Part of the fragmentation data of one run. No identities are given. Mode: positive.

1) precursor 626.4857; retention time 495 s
626.482[100];117.089[23];623.355[17];89.059[16];213.113[13];371.232[13];416.226[13];97.104[12];119.081[12];169.196[12];581.468[12];113.131[12];623.326[12];459.338[11]

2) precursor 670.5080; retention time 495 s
668.492[100];670.514[91];668.563[60];117.092[56];125.131[54];331.212[52];235.191[50];273.188[50];509.251[50];235.792[49];371.234[48];255.142[47];505.212[47];447.293[45]

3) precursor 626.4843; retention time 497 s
626.489[100];223.142[71];623.417[66];190.068[65];95.085[60];624.321[58];227.961[54];499.007[50];176.134[47];226.944[47];311.294[47];239.060[46];623.350[45];300.289[43]

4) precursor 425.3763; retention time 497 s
425.375[100];177.159[71];93.068[51];111.119[50];196.185[50];233.228[50];111.081[50];145.101[48];191.196[48];406.317[47];257.214[46];291.277[46];231.211[44];237.223[43]

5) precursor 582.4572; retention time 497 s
582.454[100];133.084[38];421.352[34];89.063[33];239.171[31];173.136[28];115.072[28];81.072[27];257.252[26];335.759[26];381.285[24];183.206[24];117.051[23];159.099[23]

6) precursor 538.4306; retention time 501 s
538.430[100];536.426[71];283.178[66];521.435[65];493.406[60];403.201[59];522.438[49];133.091[44];134.085[39];138.906[39];177.124[38];521.476[38];245.231[37];97.061[37]

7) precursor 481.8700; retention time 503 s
173.154[100];479.345[85];99.093[81];99.115[79];292.234[78];99.041[77];115.110[76];271.266[76];419.322[74];298.741[73];173.123[71];377.332[70];410.378[70];480.347[70]

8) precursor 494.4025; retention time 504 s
449.390[100];185.132[73];173.155[63];115.111[56];494.409[53];265.165[49];214.154[42];121.105[39];291.151[38];141.165[37];87.046[35];205.199[35];129.052[34];195.142[34]

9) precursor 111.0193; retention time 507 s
100.011[100];109.012[85];107.014[70];88.003[50];101.903[10]

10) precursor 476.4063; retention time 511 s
95.083[100];117.087[98];111.114[89];311.293[86];121.105[68];173.136[68];441.366[68];221.139[62];225.163[59];143.104[58];109.102[56];109.124[55];211.167[55];277.105[54]

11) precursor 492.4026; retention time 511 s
229.199[100];352.261[81];143.115[76];259.248[75];91.048[71];203.097[62];150.097[60];209.161[58];206.922[57];337.268[56];465.450[56];301.212[55];320.872[54];211.092[53]

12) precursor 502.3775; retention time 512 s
499.395[100];500.402[73];175.132[56];163.113[40];215.108[35];436.385[34];467.382[34];481.314[34];483.358[34];309.095[33];117.089[32];233.170[32];274.184[32];371.983[32]

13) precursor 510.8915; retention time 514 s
231.200[100];173.157[88];117.090[85];115.113[63];99.079[56];509.375[55];189.157[46];267.166[45];87.047[45];157.121[44];490.795[44];89.061[43];185.137[43];389.261[42]

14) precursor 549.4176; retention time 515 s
540.905[100];185.115[90];547.402[76];87.042[70];255.167[68];317.707[62];129.091[61];292.217[60];549.414[59];356.786[58];541.404[56];193.114[56];537.495[56];211.243[55]

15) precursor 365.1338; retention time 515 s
365.134[100];363.279[22];181.097[20];363.320[18];158.964[18];347.331[17];286.267[15];235.130[14];207.976[13];293.279[12];151.090[12];345.226[12];298.864[10];213.810[8]

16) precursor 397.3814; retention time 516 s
397.382[100];95.084[43];163.141[39];315.136[39];97.104[38];127.142[38];175.155[38];203.156[38];243.206[38];290.074[37];236.987[34];134.098[33];125.099[32];284.809[31]

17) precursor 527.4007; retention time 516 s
519.378[100];518.885[99];524.864[93];524.363[59];525.361[56];521.889[53];219.136[52];377.801[48];207.100[47];519.879[47];508.861[46];221.136[44];99.118[44];295.687[43]

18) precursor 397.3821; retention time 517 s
397.377[100];137.136[36];105.067[32];119.083[31];139.148[30];332.818[28];135.116[27];216.203[27];176.971[26];159.114[25];208.891[25];251.128[25];258.219[24];124.121[24]

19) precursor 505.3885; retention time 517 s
505.384[100];185.113[88];144.077[67];160.126[67];499.860[62];210.111[59];445.419[58];362.218[57];157.086[53];133.083[52];503.354[52];496.883[51];161.015[50];171.102[50]

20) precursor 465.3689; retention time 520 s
465.370[100];463.346[23];330.179[17];159.116[17];370.325[17];89.060[16];112.072[16];210.120[16];456.317[16];83.093[16];451.396[15];293.166[15];149.069[14];91.978[14]

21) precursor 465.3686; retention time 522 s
465.370[100];463.354[21];82.989[12];290.924[11];221.142[10];429.729[9];99.114[9];187.081[9];157.084[9];422.364[9];168.145[9];329.186[9];328.300[8];199.088[8]

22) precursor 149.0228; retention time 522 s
149.021[100];121.032[44];80.949[38];116.970[33];121.107[7]

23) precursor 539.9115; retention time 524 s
173.153[100];115.110[86];101.094[47];231.192[39];117.089[38];233.175[38];111.085[26];249.203[24];365.289[23];164.117[21];521.404[21];185.137[20];463.758[20];538.373[20]

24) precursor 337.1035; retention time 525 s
337.103[100];300.861[28];164.145[22];83.085[20];150.936[17];156.144[16];213.215[16];222.910[16];335.219[16];304.305[15];321.314[15];177.162[14];199.936[14];252.873[14]

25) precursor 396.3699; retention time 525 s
394.304[100];394.345[81];151.164[60];90.977[59];214.165[57];151.039[55];185.134[53];269.214[53];141.172[52];199.151[50];215.193[50];105.074[49];228.186[49];109.097[48]

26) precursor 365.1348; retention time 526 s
365.138[100];320.861[37];252.873[28];128.951[21];88.078[20];162.018[19];247.128[19];297.882[19];226.946[17];363.282[17];184.891[16];347.268[16];167.921[15];319.854[13]

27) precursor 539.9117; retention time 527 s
115.110[100];117.089[67];231.193[53];173.154[45];233.180[36];214.160[31];118.095[29];291.215[28];202.019[23];175.136[21];176.135[21];203.057[21];185.140[20];290.219[20]

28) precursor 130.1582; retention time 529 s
115.959[100];130.160[100];111.020[95]

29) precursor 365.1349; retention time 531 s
365.138[100];158.962[54];184.890[43];226.962[35];149.132[33];156.974[29];346.931[27];195.117[26];98.984[25];344.178[24];295.076[24];322.295[24];347.186[23];80.947[22]

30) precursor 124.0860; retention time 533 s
124.087[100];96.063[14]

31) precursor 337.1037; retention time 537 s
337.104[100];295.909[29];153.054[29];184.888[28];320.246[27];177.162[26];267.888[23];85.102[21];137.113[19];216.926[16];319.272[15];277.188[12];335.191[10];163.794[3]

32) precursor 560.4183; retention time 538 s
115.075[100];175.134[90];117.089[87];221.971[65];217.932[60];292.221[51];445.369[48];226.951[48];289.194[46];557.451[46];231.205[45];292.258[44];297.306[44];175.075[44]

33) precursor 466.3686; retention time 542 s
466.369[100];283.265[45];149.053[40];420.992[27];296.963[26];238.151[26];338.792[26];451.379[24];85.103[24];253.208[24];193.117[23];251.248[23];464.408[23];284.258[22]

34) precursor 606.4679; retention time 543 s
115.110[100];173.155[50];214.154[50];606.473[48];386.321[36];597.966[35];357.297[34];233.179[34];269.720[33];284.811[32];272.193[31];603.410[31];441.308[31];174.159[30]

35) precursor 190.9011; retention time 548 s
172.105[100];174.100[81];176.113[45]

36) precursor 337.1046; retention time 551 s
337.107[100];186.104[37];320.285[35];238.182[34];103.056[29];206.914[28];263.184[27];321.018[26];223.118[24];213.108[23];335.318[23];182.896[21];184.884[16];326.110[4]

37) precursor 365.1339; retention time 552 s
365.134[100];226.952[25];145.101[19];98.984[18];270.255[17];151.090[17];324.096[17];252.880[16];229.112[16];296.132[16];227.001[15];254.863[14];347.316[13];363.293[13]

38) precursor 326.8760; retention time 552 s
90.979[100];158.964[79];184.894[55];284.916[48];325.199[44];252.908[42];261.891[36];311.294[35];291.233[33];238.860[30];171.045[29];263.136[22];310.839[21];190.954[11]

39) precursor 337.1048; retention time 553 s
337.102[100];215.053[36];101.060[34];321.267[33];303.304[32];121.988[31];221.894[31];314.939[30];221.154[29];203.015[27];187.005[27];191.001[20];249.179[16];169.038[14]

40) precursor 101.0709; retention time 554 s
101.070[100];89.006[32];78.566[3]

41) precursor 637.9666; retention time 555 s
243.175[100];269.718[90];117.090[71];115.114[69];173.157[65];289.237[48];635.466[42];347.283[41];635.978[41];429.281[39];637.971[38];635.484[37];175.135[37];330.752[34]

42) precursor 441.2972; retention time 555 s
441.303[100];394.321[54];98.104[47];398.822[38];439.373[38];206.895[36];187.095[35];426.362[35];269.961[33];306.895[33];395.348[33];220.183[32];202.899[32];184.887[30]

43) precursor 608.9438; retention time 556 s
115.111[100];117.092[70];173.152[64];243.179[59];601.436[54];231.197[50];597.967[45];608.947[43];175.132[33];185.140[33];214.161[32];241.207[32];261.204[32];149.181[32]

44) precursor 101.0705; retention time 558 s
100.509[100];101.071[71]

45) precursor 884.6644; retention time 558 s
227.199[100];884.654[45];164.920[36];232.912[28];846.288[21];255.235[20];283.261[18];171.133[17];117.094[17];552.396[17];548.450[16];310.842[16];465.159[16];688.549[15]

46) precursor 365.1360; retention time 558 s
365.134[100];227.091[22];193.186[22];198.858[22];326.239[22];320.869[20];347.268[19];162.907[18];184.884[18];90.974[16];226.947[15];363.240[15];363.304[15];323.774[15]

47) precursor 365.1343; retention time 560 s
365.136[100];184.889[40];271.862[24];343.990[22];175.989[22];298.858[19];251.059[18];242.853[18];226.947[16];347.268[16];105.068[15];296.864[15];157.980[15];347.301[14]

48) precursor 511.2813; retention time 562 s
142.937[100];144.939[25];119.931[22];511.286[18];508.408[18];80.950[17];142.958[16];205.197[16];221.136[16];275.265[14];345.197[14];490.852[14];509.377[14];199.094[14]

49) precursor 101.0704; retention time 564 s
101.071[100];101.428[12]

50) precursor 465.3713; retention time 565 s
465.369[100];447.398[38];277.950[38];239.153[37];90.976[34];105.070[34];262.843[32];441.814[32];463.373[31];369.030[29];184.887[27];158.964[26];282.880[23];353.796[22]

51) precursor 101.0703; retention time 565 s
101.071[100];93.937[24]

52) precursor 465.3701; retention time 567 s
465.367[100];90.976[81];226.950[53];252.880[42];82.990[33];422.348[31];271.708[27];449.460[27];193.120[26];407.322[23];421.834[23];158.965[22];296.854[22];184.886[22]

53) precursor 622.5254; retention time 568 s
199.169[100];622.526[82];101.098[48];171.135[47];117.096[37];615.990[34];254.957[34];173.134[33];620.962[33];115.074[32];620.495[32];115.110[28];87.044[28];298.748[28]

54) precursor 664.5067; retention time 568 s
173.153[100];664.515[91];115.114[69];117.089[64];269.243[52];347.281[52];656.016[51];226.944[50];366.772[49];301.254[49];316.797[49];102.106[48];272.715[48];231.191[47]

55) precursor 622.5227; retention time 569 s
622.527[100];199.171[93];171.140[89];216.925[64];620.492[57];206.928[50];281.170[50];87.045[48];619.431[46];115.108[46];241.040[45];232.894[44];341.299[44];388.276[44]

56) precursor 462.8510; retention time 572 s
226.953[100];90.975[53];80.947[27];257.239[27];81.027[26];167.036[26];294.939[26];158.960[25];346.802[23];393.769[23];133.081[22];208.895[22];448.388[22];92.980[21]

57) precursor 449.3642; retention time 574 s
449.362[100];149.023[81];168.037[38];85.099[35];262.916[32];348.792[30];167.039[29];245.222[29];107.964[28];337.849[27];447.340[26];439.239[25];447.300[25];284.903[24]

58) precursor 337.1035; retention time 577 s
337.104[100];208.943[50];136.122[39];319.281[26];151.092[25];184.888[24];320.295[24];319.182[23];241.068[22];250.911[22];116.973[21];295.099[21];319.122[21];134.998[7]

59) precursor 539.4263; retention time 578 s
539.432[100];175.014[89];231.189[63];492.394[62];89.056[60];149.132[58];320.847[58];523.289[58];273.194[57];270.892[56];197.973[54];522.511[54];243.966[53];211.138[52]

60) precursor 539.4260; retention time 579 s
539.426[100];184.886[66];250.285[45];537.529[45];133.088[42];343.058[42];360.759[40];114.089[39];177.111[38];328.880[38];174.907[37];230.972[37];468.746[36];369.786[36]

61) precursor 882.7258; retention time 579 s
145.122[100];309.278[63];865.692[55];882.732[52];217.177[50];766.738[41];792.632[39];203.077[35];577.490[33];298.727[32];595.432[32];177.114[31];132.987[31];136.076[31]

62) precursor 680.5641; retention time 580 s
680.565[100];117.098[71];199.168[71];677.529[66];216.917[63];171.013[60];438.285[53];110.054[52];173.150[52];139.103[51];647.813[48];284.819[47];297.206[47];264.844[46]

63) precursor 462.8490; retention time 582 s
226.949[100];364.920[57];265.185[50];443.193[50];108.070[48];82.942[46];186.894[44];200.867[43];405.175[42];296.860[41];149.134[40];247.090[40];158.965[39];90.973[38]

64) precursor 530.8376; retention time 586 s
226.949[100];158.962[97];255.228[54];90.976[51];284.810[37];107.082[35];135.003[34];346.787[34];121.099[32];227.199[32];323.263[31];469.741[31];390.871[31];471.363[31]

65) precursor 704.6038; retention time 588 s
704.602[100];281.248[85];282.244[45];253.217[41];702.579[38];99.041[37];174.153[37];236.162[36];659.638[35];239.150[35];316.189[35];538.769[34];284.817[34];163.116[33]

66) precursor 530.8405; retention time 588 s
226.950[100];158.967[46];284.260[26];257.112[25];403.261[25];120.985[24];415.955[23];184.889[23];162.908[23];528.437[23];90.973[22];404.920[21];210.917[21];259.896[21]

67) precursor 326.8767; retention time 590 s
158.963[100];90.975[45];235.886[20];325.174[18];230.860[16];263.888[16];325.263[16];324.285[13];310.232[10];157.862[9]

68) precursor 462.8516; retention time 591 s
158.966[100];226.951[85];90.976[31];171.016[30];97.100[27];275.166[26];256.961[26];82.989[25];141.167[25];259.911[24];396.772[23];443.424[23];209.012[21];297.820[19]

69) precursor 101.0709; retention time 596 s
101.071[100];101.236[4];100.085[4]

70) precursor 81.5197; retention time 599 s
79.018[100]

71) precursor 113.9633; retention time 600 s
113.962[100];109.013[39];97.012[24];102.008[20];100.003[19];108.012[19];107.971[18];99.003[17];103.007[13];90.947[11]

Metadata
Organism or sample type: Homo sapiens
MS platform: maXis
Material: skin swab, Arm
Method: C18 positive ESI, maXis Q-TOF
Clinical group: healthy
Time: week 8
Treatment: personal products resumed
Study: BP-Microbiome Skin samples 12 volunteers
